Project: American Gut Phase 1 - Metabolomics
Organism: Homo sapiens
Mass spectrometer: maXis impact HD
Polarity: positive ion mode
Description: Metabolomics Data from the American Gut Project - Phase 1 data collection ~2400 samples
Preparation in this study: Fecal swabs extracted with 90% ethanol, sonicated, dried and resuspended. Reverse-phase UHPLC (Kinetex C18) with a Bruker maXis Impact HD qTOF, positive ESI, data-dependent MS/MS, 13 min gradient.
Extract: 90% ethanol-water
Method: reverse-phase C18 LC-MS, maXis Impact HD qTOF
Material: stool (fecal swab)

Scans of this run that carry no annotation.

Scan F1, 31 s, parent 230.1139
230.1106(69); 213.0982(5); 207.0150(6); 202.0078(6); 193.0989(4)
187.0916(7); 185.1302(7); 185.1091(5); 184.1095(100); 184.0206(6)
175.0878(5); 166.0956(11); 163.0895(6); 139.0863(6); 119.0026(4)
116.0714(5); 113.0679(6); 100.0731(5); 86.0957(7)

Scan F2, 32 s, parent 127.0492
127.0505(100); 110.0228(6); 105.9959(7); 102.9711(18); 93.0187(9)
86.0952(16); 84.9590(43)

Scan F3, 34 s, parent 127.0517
127.0493(100); 120.9809(6); 116.9710(8); 110.0231(15); 86.9651(7)
86.0957(5); 84.9535(14); 84.0446(4); 81.0428(4)

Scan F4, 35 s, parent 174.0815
174.0788(65); 154.9680(28); 137.1288(29); 131.1202(26); 129.1034(100)
128.0213(40); 127.9798(39); 124.9564(29); 118.0884(66); 118.0630(28)
115.0342(25); 95.0127(38)

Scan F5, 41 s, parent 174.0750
165.0011(45); 137.0646(100); 129.1021(75); 86.9729(80); 84.9600(78)
83.0580(50); 80.0493(45)

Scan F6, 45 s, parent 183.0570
178.9887(5); 177.9805(10); 170.0134(6); 166.0497(11); 164.0711(5)
159.9703(63); 153.0554(5); 148.0422(5); 147.0624(7); 147.0433(5)
142.9550(5); 141.9583(100); 141.1138(7); 136.0771(4); 123.0427(5)
117.9826(4); 115.9666(5); 113.9661(27); 112.9580(5); 103.0406(5)
97.9676(32); 79.9483(4)

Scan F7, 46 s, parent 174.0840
156.9618(79); 140.9510(61); 132.0009(57); 106.9904(100); 85.0075(89)

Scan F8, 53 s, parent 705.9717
705.9792(52); 703.3226(10); 699.9221(10); 685.9665(8); 644.0128(100)
641.3208(7); 622.0224(12); 618.0001(7); 612.9208(7); 602.0248(20)
537.0465(9); 527.0317(8); 518.0286(9); 472.9858(7); 464.8773(9)
457.4460(11); 452.3051(9); 311.9579(13); 307.0596(11); 212.0848(8)
200.0434(8); 181.0450(7)

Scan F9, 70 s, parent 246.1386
231.0863(40); 228.1360(48); 216.9976(47); 212.0977(31); 200.1279(100)
199.0687(41); 199.0237(40); 198.9344(67); 187.1103(31); 186.1118(74)
185.1316(79); 175.9331(33); 175.1171(45); 158.0953(100); 144.0989(41)
142.1201(33); 140.9999(33); 138.0341(57); 130.0934(40); 115.0898(34)
112.0876(55); 111.1130(38)

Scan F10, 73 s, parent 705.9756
705.9794(51); 685.9908(10); 645.0182(13); 644.0103(100); 603.0264(8)
602.0330(9); 600.6896(7); 596.5386(10); 576.9777(10); 571.9453(8)
567.7425(7); 562.0097(9); 543.4730(7); 522.4802(10); 485.9898(7)
373.9604(10); 345.9116(9); 286.0149(10); 278.9314(9); 237.0813(10)
186.9729(7); 84.9121(12)

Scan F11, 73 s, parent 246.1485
228.1391(74); 223.9006(44); 214.0358(54); 204.9115(38); 178.9293(50)
175.1148(78); 169.1049(32); 166.0852(50); 158.0941(56); 156.0440(52)
149.0141(40); 142.1051(58); 125.9963(46); 114.0522(42); 112.0890(54)
101.0649(100)

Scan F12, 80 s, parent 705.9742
694.7219(4); 687.1095(4); 686.9796(7); 646.0101(6); 645.0156(15)
644.0085(100); 643.8981(4); 640.1291(4); 622.0433(4); 618.9580(5)
602.0147(5); 575.9653(4); 565.0222(4); 552.2058(4); 483.8453(4)
388.7528(4); 329.9518(4); 248.9826(5); 231.9892(4); 217.0995(4)
178.8365(4); 84.9589(4)

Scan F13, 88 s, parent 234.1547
234.1510(20); 216.1388(22); 215.1402(100); 203.9381(19); 192.1201(15)
191.9417(17); 189.0531(18); 188.1512(65); 187.1436(84); 187.0449(25)
139.0510(31); 132.1007(87); 130.0820(14)

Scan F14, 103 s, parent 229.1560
229.1563(100); 211.9252(9); 211.1593(5); 210.0934(5); 209.9277(4)
205.0185(4); 186.9233(4); 170.8862(4); 168.9874(4); 163.9429(13)
159.9722(4); 154.9419(5); 152.9552(5); 145.9658(6); 142.9742(8)
132.1052(6)

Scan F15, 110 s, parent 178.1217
178.1223(100); 134.0915(6); 123.9503(4); 119.0516(22); 114.9661(5)
97.9953(8); 89.0209(5); 84.9595(9)

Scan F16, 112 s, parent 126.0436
126.0442(9); 116.9710(7); 113.9675(9); 102.9709(8); 97.9917(6)
84.9596(100)

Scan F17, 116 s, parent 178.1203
178.1227(100); 169.9438(2); 135.0414(2); 122.0339(2); 121.0741(3)
121.0314(2); 119.0497(18); 118.9216(2); 116.0700(3); 115.0770(3)
91.0535(10); 88.9533(4); 87.0454(4)

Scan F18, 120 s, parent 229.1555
229.1558(100); 224.9344(3); 212.9186(4); 211.1217(4); 210.0624(4)
204.9649(4); 202.1075(4); 187.0026(7); 186.9610(7); 186.1043(4)
166.0930(5); 159.9687(9); 149.0302(4); 145.9337(3); 130.0826(3)
129.1046(5); 128.0667(4); 119.9480(3); 118.9420(4); 116.0714(14)
86.0971(33); 82.0032(5)

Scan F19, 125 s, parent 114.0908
114.0907(100); 100.9432(9); 96.0802(5); 90.9459(14)

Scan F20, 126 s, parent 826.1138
674.6562(5); 624.0233(5); 623.0300(32); 622.0287(100); 621.9583(5)
607.3331(6); 585.6566(5); 539.9924(7); 475.9897(6); 431.2154(5)
395.9699(5); 393.9658(5); 391.9026(5); 353.0591(5); 248.9144(5)
245.9359(8); 227.9820(6); 227.9263(5); 206.1027(8); 205.0972(28)
188.0718(34); 146.0626(9)

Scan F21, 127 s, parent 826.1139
723.5990(4); 623.0338(26); 622.9818(6); 622.3904(3); 622.0278(100)
540.0067(9); 539.4145(3); 539.3004(4); 474.0284(4); 393.9812(9)
278.0743(4); 269.9353(4); 214.1167(4); 212.9127(3); 211.0586(4)
206.1038(3); 205.0979(37); 189.0754(4); 188.0717(30); 155.0646(4)
143.0729(5); 132.0872(7)

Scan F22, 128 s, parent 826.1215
624.0430(3); 623.0319(12); 622.9560(2); 622.0961(3); 622.0287(100)
572.0455(3); 540.0068(5); 477.9918(4); 416.1461(3); 413.9820(3)
331.9534(3); 310.1176(3); 287.9391(6); 285.9546(3); 207.1049(3)
206.1004(3); 205.0963(34); 203.1163(4); 188.0704(14); 160.0995(3)
146.0617(6); 125.9879(3)

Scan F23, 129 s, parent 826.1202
806.3306(4); 707.1075(4); 627.9817(4); 623.0328(18); 622.0269(100)
621.8768(5); 525.0153(4); 477.9877(5); 475.9665(4); 436.9743(5)
431.4376(3); 390.9214(4); 345.0647(4); 246.9323(6); 207.0119(5)
205.0964(21); 189.9911(4); 188.0731(27); 175.1503(5); 147.0614(4)
146.0567(9); 106.0402(4)

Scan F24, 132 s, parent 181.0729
181.0726(100); 178.9909(6); 177.9789(10); 163.0539(6); 157.9461(7)
142.0621(4); 141.9563(16); 139.9847(4); 131.9763(5); 128.9361(4)
124.0514(28); 117.0450(6); 95.9757(11)

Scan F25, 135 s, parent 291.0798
291.0831(100); 289.0893(76); 265.1065(8); 264.1817(8); 249.0363(6)
247.0866(13); 232.0764(10); 231.0818(11); 207.1438(9); 189.1305(20)
182.0726(6); 178.0562(11); 177.0433(7); 172.1336(7); 172.1097(6)
163.9847(6); 159.0347(12); 154.0586(6); 150.9716(6); 138.0863(6)
133.0183(10); 132.0983(7)

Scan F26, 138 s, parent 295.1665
295.1661(46); 293.1496(13); 277.0687(7); 252.1352(8); 249.1641(10)
248.1292(10); 247.0651(8); 232.1282(7); 230.1252(15); 223.1049(6)
190.0967(9); 182.0801(21); 177.0539(7); 165.0509(10); 159.0618(7)
147.0742(8); 143.9539(7); 140.9170(7); 115.9658(6); 103.0530(6)
87.0473(7); 86.0968(100)

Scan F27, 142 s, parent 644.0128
644.0100(100); 642.0110(8); 641.1318(12); 641.0106(30); 628.2632(8)
618.8959(8); 615.9758(11); 602.0313(11); 588.6199(9); 498.6864(9)
498.1808(10); 487.0038(9); 435.9861(11); 383.9487(11); 375.7721(8)
325.1608(10); 279.0638(9); 274.1063(10); 208.0955(7); 185.0279(13)
128.9965(10); 89.0588(8)

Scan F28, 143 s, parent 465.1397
465.1371(100); 462.2271(6); 448.1919(6); 403.0381(6); 398.0536(6)
372.8058(6); 371.1690(6); 352.1900(7); 334.1195(7); 332.1388(8)
311.0416(8); 305.1576(6); 305.1389(6); 285.0860(7); 283.1747(11)
274.9509(6); 237.1263(6); 227.0602(8); 209.0081(7); 201.1664(8)
170.0156(8); 143.1174(6)

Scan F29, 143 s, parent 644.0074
644.0016(100); 641.1252(7); 641.0056(14); 640.3217(10); 608.2147(10)
602.0513(10); 551.1532(8); 538.5285(7); 486.8429(8); 476.0577(8)
449.1094(8); 391.0265(13); 365.1721(10); 358.9461(8); 331.1522(10)
324.9261(8); 319.1886(7); 270.9573(8); 220.9793(7); 209.0972(8)
181.1333(9); 173.1330(7)

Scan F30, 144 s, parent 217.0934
200.0882(7); 194.9876(8); 186.9216(6); 182.0657(8); 147.1091(7)
145.0632(6); 144.0819(100); 143.0717(5); 132.0795(8); 126.0956(11)
100.1072(9); 82.0109(7)

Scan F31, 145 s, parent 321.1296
321.1320(24); 319.1360(100); 261.1315(8)

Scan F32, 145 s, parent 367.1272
349.1467(5); 348.1531(5); 322.1250(15); 321.1222(100); 301.8739(4)
293.3619(6); 277.0966(29); 262.0472(5); 251.1050(4); 251.0749(11)
233.0662(14); 231.0519(4); 225.0726(5); 207.0554(5); 189.0434(25)
165.1025(5); 163.0294(11); 161.0677(5); 145.0209(5); 142.0889(6)
116.0667(7); 95.0835(4)

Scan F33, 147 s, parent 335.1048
335.1037(48); 333.1142(100); 326.1416(2); 325.2183(3); 278.0955(4)
277.0999(6); 276.1228(4); 275.1081(13); 272.0893(2); 251.1322(3)
247.0885(7); 233.0701(8); 221.0723(4); 213.0578(3); 199.0583(3)
195.1093(3); 191.0909(3); 189.0447(9); 177.0239(3); 159.0345(4)
145.0183(3); 141.1021(3)

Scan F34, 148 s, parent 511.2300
509.2364(43); 509.1729(100); 508.2451(22); 465.5313(20); 439.1237(20)
430.1997(19); 427.2335(26); 425.0760(20); 425.0066(25); 419.3025(26)
410.2009(32); 401.1062(25); 397.0194(22); 391.1113(21); 361.0919(38)
349.1847(53); 349.0830(23); 321.1192(18); 317.0521(25); 245.0349(21)
243.1518(20); 153.0332(30)

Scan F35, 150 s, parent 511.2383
511.2345(100); 509.1649(77); 507.4967(9); 429.1568(9); 409.1493(8)
409.0124(8); 407.1328(9); 392.1391(9); 360.8341(7); 349.1774(19)
336.1820(8); 334.1454(9); 289.0395(9); 277.1309(7); 267.1723(9)
239.0895(13); 228.0569(8); 221.0217(9); 192.9676(12); 187.1069(15)
147.1109(8); 126.0920(7)

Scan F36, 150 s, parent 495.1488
495.1490(100); 493.2219(6); 493.1816(13); 493.1048(8); 492.1884(9)
483.2654(7); 472.0617(6); 467.0708(12); 446.1049(6); 408.0893(8)
380.1892(6); 375.1958(6); 340.0624(6); 335.6995(8); 299.0180(6)
275.0037(7); 267.0858(6); 249.1563(8); 233.1295(7); 224.0147(7)
167.0965(7); 157.0886(8)

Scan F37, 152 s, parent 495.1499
495.1525(100); 492.2497(10); 485.0442(7); 480.4969(7); 480.2245(7)
478.1870(6); 441.1146(5); 434.2141(6); 433.1736(5); 380.0777(6)
339.2047(7); 316.1744(7); 266.0927(5); 263.9849(5); 256.0834(5)
249.1236(5); 216.1420(6); 209.0970(6); 195.0627(6); 180.9486(8)
151.0514(5); 147.0773(6)

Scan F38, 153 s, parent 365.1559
365.1548(100); 363.1634(28); 347.1799(4); 337.0985(3); 328.0701(3)
325.1167(4); 319.1956(3); 319.0981(3); 310.0674(3); 305.1548(3)
256.0896(4); 223.1558(3); 185.0746(3); 183.0807(6); 180.1104(3)
177.9717(4); 171.0706(3); 145.0223(3); 134.9633(4); 120.0790(4)
86.0953(6); 84.0778(3)

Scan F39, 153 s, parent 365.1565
365.1570(100); 363.1658(13); 352.6780(1); 348.1570(1); 346.2057(1)
323.3968(1); 321.1161(1); 312.8727(1); 303.1032(1); 277.0910(1)
274.7258(1); 261.1317(1); 251.1506(1); 245.1293(1); 233.1707(1)
230.1200(1); 229.0740(1); 207.0754(1); 181.0473(1); 178.0975(1)
99.0837(1); 85.0288(1)

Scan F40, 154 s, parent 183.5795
182.0411(3); 181.0386(7); 163.0313(13); 161.0653(100); 159.9660(5)
157.0047(3); 149.0075(3); 148.0556(18); 145.0173(8); 141.9612(7)
139.0519(29); 137.0585(7); 135.0492(4); 131.9717(3); 126.0456(23)
125.0381(4); 123.0800(4); 118.9397(4); 113.0352(6); 100.9891(4)
97.9703(3); 91.0150(4)

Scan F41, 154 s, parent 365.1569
365.1595(27); 363.1620(100); 305.1561(10)

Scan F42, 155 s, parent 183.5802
181.0410(8); 168.0016(4); 165.1032(4); 163.0287(15); 162.0698(7)
161.0644(100); 159.9669(13); 153.0661(4); 148.0542(17); 145.1801(8)
145.0578(6); 145.0183(21); 141.9566(9); 139.0531(57); 131.9781(4)
131.0088(8); 126.0416(5); 125.0362(5); 125.0114(5); 124.9874(5)
123.0793(4); 119.0011(4)

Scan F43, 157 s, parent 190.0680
190.0668(100); 184.0381(4); 176.0593(7); 173.0637(4); 163.0008(4)
161.0652(20); 159.0328(4); 154.9716(7); 149.9631(5); 148.0587(5)
146.0365(8); 142.0933(3); 139.0490(15); 138.9803(10); 126.9544(8)
126.0447(5); 121.9660(5)

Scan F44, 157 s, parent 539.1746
539.1802(100); 537.2543(12); 537.1958(7); 536.2697(10); 492.2463(8)
418.0916(7); 395.1722(12); 386.1385(7); 371.0822(6); 331.2231(10)
306.0386(8); 297.0777(7); 279.1277(6); 265.1021(7); 242.0363(9)
241.0476(8); 220.0783(6); 215.1179(6); 214.1007(6); 200.0747(6)
175.0165(7); 89.0593(8)

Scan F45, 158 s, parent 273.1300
273.1307(100); 262.0681(4); 255.1165(3); 248.0924(5); 245.0791(3)
243.1163(3); 232.1366(4); 226.1109(5); 211.0734(2); 203.0161(3)
199.0515(4); 189.7946(3); 183.1015(2); 183.0707(3); 173.0822(3)
172.1091(7); 151.1104(3); 149.0212(3); 137.9897(4); 134.0997(4)
128.1083(3); 114.1234(3)

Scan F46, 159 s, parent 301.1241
301.1257(100); 299.1830(5); 289.0896(5); 285.1206(14); 283.1815(5)
280.0205(4); 255.2153(7); 243.1112(5); 185.1267(4); 184.0661(4)
177.1083(6); 171.0191(4); 168.0368(4); 164.0289(4); 133.0863(5)
131.0690(5); 120.0821(8); 119.0828(5); 117.0677(6); 117.0567(4)
87.0966(5); 81.0685(6)

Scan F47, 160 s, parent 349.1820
349.1842(100); 347.1653(8); 338.1071(7); 334.1404(5); 331.1281(10)
327.0491(8); 313.1183(7); 309.1591(9); 304.1755(8); 285.1595(6)
275.9663(8); 260.1305(8); 247.1434(5); 247.0305(5); 245.9350(6)
199.1489(7); 195.1380(9); 174.0674(7); 171.0932(6); 136.0722(11)
124.0741(5); 87.0435(10)

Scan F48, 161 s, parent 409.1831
409.1845(100); 407.1895(16); 407.1286(1); 391.1856(1); 363.1610(2)
361.1537(3); 338.1411(1); 332.7978(1); 296.1039(1); 281.1392(1)
277.1160(1); 272.7589(1); 254.1690(1); 244.0501(2); 210.7682(1)
210.2346(1); 207.0545(2); 189.0411(1); 173.0812(1); 166.0951(1)
165.9686(1); 86.0939(1)

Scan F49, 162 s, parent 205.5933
202.1899(6); 195.0532(3); 191.0489(3); 189.0453(27); 184.0823(7)
183.0783(100); 181.0397(6); 174.0710(9); 163.0274(12); 162.0650(5)
161.0641(78); 152.0569(4); 148.0566(16); 146.0186(6); 145.0177(16)
140.0524(4); 139.0524(18); 135.1240(4); 126.0425(10); 100.9865(4)
95.0629(5); 89.8827(4)

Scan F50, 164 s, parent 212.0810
212.0824(100); 210.1160(4); 184.0734(7); 183.0773(27); 183.0589(15)
163.0288(9); 161.0647(31); 152.0577(10); 146.0412(13); 143.9937(7)
140.0444(7); 126.0428(5); 117.0907(9)

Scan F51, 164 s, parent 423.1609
423.1584(65); 421.1669(100); 421.1265(7); 408.1886(3); 407.1165(3)
397.1195(4); 381.0615(5); 365.1396(4); 363.1609(14); 357.2330(3)
321.0759(3); 305.1504(4); 242.0711(3); 233.0694(6); 228.1060(3)
207.0550(5); 203.0502(3); 201.0810(4); 190.0973(4); 182.9897(3)
120.0804(3); 117.0956(3)

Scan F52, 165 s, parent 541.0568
273.0293(8); 272.0323(11); 271.0323(100); 156.0112(43); 116.0288(2)
108.0434(2); 92.0490(2)

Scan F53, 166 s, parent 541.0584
539.2756(2); 505.0959(2); 441.5019(3); 402.1235(2); 381.0249(2)
373.1109(2); 291.1075(2); 279.1345(2); 273.1071(2); 273.0313(11)
272.0316(20); 271.8992(2); 271.1207(3); 271.0320(100); 157.0147(3)
156.0106(45); 116.0734(3); 108.0435(2)

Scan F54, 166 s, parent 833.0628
803.0699(2); 707.5242(2); 565.0497(3); 564.3060(2); 564.0518(4)
563.0384(22); 541.9916(3); 535.9434(2); 486.4484(3); 485.1276(2)
471.2169(2); 407.1559(2); 385.1614(2); 385.0089(2); 329.2180(2)
295.0115(12); 294.0170(11); 293.0136(100); 292.1136(2); 283.0193(2)
279.1869(2); 232.2100(3)

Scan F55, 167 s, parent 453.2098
453.2104(100); 451.2143(15); 447.9508(2); 433.2266(1); 417.1035(1)
402.1442(1); 396.0961(1); 372.0666(1); 349.1859(1); 349.1015(1)
342.0129(1); 334.0953(1); 303.1185(1); 286.1413(1); 259.0938(1)
245.1379(1); 235.1451(1); 199.1093(1); 188.0570(1); 131.0510(1)
125.0475(1); 123.0452(1)

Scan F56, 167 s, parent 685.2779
683.3107(4); 417.2595(4); 416.2559(22); 416.2072(3); 415.2531(100)
371.2225(3); 369.9218(2); 347.1569(2); 327.2035(4); 296.9437(3)
277.1606(2); 272.0342(5); 271.0317(10); 221.1416(4); 208.9410(2)
177.1137(9); 156.0104(9); 133.0863(11); 118.0272(2); 90.0631(5)
89.0597(11); 87.0441(4)

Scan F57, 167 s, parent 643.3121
643.3185(100); 641.2391(14); 641.0081(11); 602.0189(10); 546.7894(11)
497.6852(11); 491.5746(9); 483.2194(10); 482.2748(13); 481.2601(24)
435.7402(8); 385.0077(8); 381.2617(9); 345.0037(12); 334.1118(8)
301.0923(8); 297.0971(8); 229.0998(10); 227.1060(14); 193.0441(9)
174.0756(14); 162.1096(11)

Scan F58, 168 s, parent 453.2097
453.2088(100); 451.2151(23); 451.1162(1); 440.6890(1); 394.2247(1)
393.2048(3); 373.6805(1); 349.1840(1); 337.1432(1); 333.0657(1)
325.0349(1); 295.1474(1); 291.9733(1); 273.1938(1); 272.1324(1)
259.1004(1); 254.1421(1); 227.1052(1); 215.0587(1); 210.9189(1)
195.1152(1); 130.0491(1)

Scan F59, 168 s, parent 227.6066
215.0583(5); 207.0546(37); 205.0925(100); 205.0371(4); 196.0971(5)
189.0441(40); 183.0785(82); 181.0399(8); 180.0961(3); 174.0765(8)
164.0310(6); 163.0264(16); 161.0646(44); 161.0126(4); 150.1927(4)
145.0186(18); 139.0501(10); 117.0398(3); 89.0611(3)

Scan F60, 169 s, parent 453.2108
453.2112(22); 451.2147(100); 394.2118(2); 393.2101(13)

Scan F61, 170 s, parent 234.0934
234.0941(100); 225.0827(7); 223.0306(5); 216.8993(5); 205.0927(24)
203.0757(5); 195.0575(5); 193.9617(7); 183.0807(8); 174.0703(5)
168.0539(7); 163.0183(5); 161.0614(6); 159.0524(5); 155.1123(6)
152.0597(9); 148.0524(6); 147.0403(9); 146.0417(8); 145.0185(6)
139.0516(11); 82.9793(7)

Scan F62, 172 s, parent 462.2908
462.2962(68); 460.2080(58); 443.2159(42); 407.1867(58); 361.0817(39)
349.1819(45); 328.1353(40); 327.1943(55); 307.1447(38); 277.0981(41)
251.1477(73); 241.0443(63); 235.1202(51); 221.1387(53); 207.1214(32)
190.0131(33); 177.1109(44); 163.0337(47); 132.0726(48); 103.0372(100)
89.0580(35); 86.0969(41)

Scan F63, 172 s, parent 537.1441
390.0967(11); 389.0907(51); 373.0877(3); 372.0832(24); 371.0808(100)
371.0194(3); 259.0511(2); 242.0416(3); 241.0381(45); 224.0315(5)
223.0279(71); 206.0203(6); 205.0173(52); 188.0107(3); 187.0078(20)
159.0139(2)
